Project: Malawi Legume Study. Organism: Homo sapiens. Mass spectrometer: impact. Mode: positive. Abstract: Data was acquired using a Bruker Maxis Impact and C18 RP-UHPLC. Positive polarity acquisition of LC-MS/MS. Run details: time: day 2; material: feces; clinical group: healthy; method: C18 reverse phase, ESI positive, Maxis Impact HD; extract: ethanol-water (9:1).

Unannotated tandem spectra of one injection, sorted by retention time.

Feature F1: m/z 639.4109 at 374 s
MZ           abundance
=========================
639.4115     100
583.2774     4
553.3144     8
513.2640     5
435.1448     4
276.8669     4
247.0557     4
188.0979     4
178.8192     4
142.0548     4

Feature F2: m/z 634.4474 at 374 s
MZ           abundance
=========================
634.4435     59
618.4186     60
617.4228     100
518.3167     39
472.1582     39
337.1119     78
259.1611     40
225.1503     35
168.0314     33
133.0776     35

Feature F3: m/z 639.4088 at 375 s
MZ           abundance
=========================
639.4102     100
584.0176     2
554.3134     3
553.2960     4
384.8333     2
326.6906     2
243.1201     3
238.0040     2
215.0802     2
186.0774     3

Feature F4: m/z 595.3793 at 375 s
MZ           abundance
=========================
595.3879     100
592.1581     3
575.4097     4
539.1904     3
449.7016     3
347.1761     2
313.1618     3
306.1299     2
202.0431     3
98.9820      3

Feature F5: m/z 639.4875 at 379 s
MZ           abundance
=========================
639.4881     91
380.2484     5
376.2245     5
375.2442     44
358.2334     17
357.2314     82
340.2245     15
339.2210     100
337.1018     4
321.2084     12

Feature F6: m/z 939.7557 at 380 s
MZ           abundance
=========================
641.4965     12
640.4924     42
639.4895     100
375.2432     22
358.2351     10
357.2317     48
345.2379     8
340.2243     9
339.2209     43
321.2113     10

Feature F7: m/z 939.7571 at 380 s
MZ           abundance
=========================
641.4957     14
640.4949     16
639.4896     100
375.2399     19
358.2405     5
357.2309     34
345.2382     7
340.2289     6
339.2192     25
321.2170     7

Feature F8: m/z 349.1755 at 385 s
MZ           abundance
=========================
349.1736     100
347.2739     7
333.6664     8
333.3050     9
321.1840     8
300.8882     8
193.0733     10
186.0613     11
164.9982     9
137.0147     12

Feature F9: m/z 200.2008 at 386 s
MZ           abundance
=========================
200.1992     100
185.1354     16
179.1239     13
134.0113     8
125.0239     9
82.9455      5

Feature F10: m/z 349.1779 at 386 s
MZ           abundance
=========================
349.1759     100
347.2552     12
319.1805     9
315.2687     10
307.0801     8
297.1592     7
241.0377     7
188.9710     7
178.0877     7
119.0096     7

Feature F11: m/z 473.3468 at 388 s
MZ           abundance
=========================
473.3441     100
460.1263     7
449.2558     6
442.2846     7
410.8847     9
355.2135     11
318.0821     6
210.0515     6
127.0869     7
99.0791      6

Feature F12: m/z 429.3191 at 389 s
MZ           abundance
=========================
429.3187     100
427.3643     10
427.3080     17
367.1729     6
355.2155     20
291.2050     8
259.0701     6
251.1744     9
233.0762     7
198.8951     8
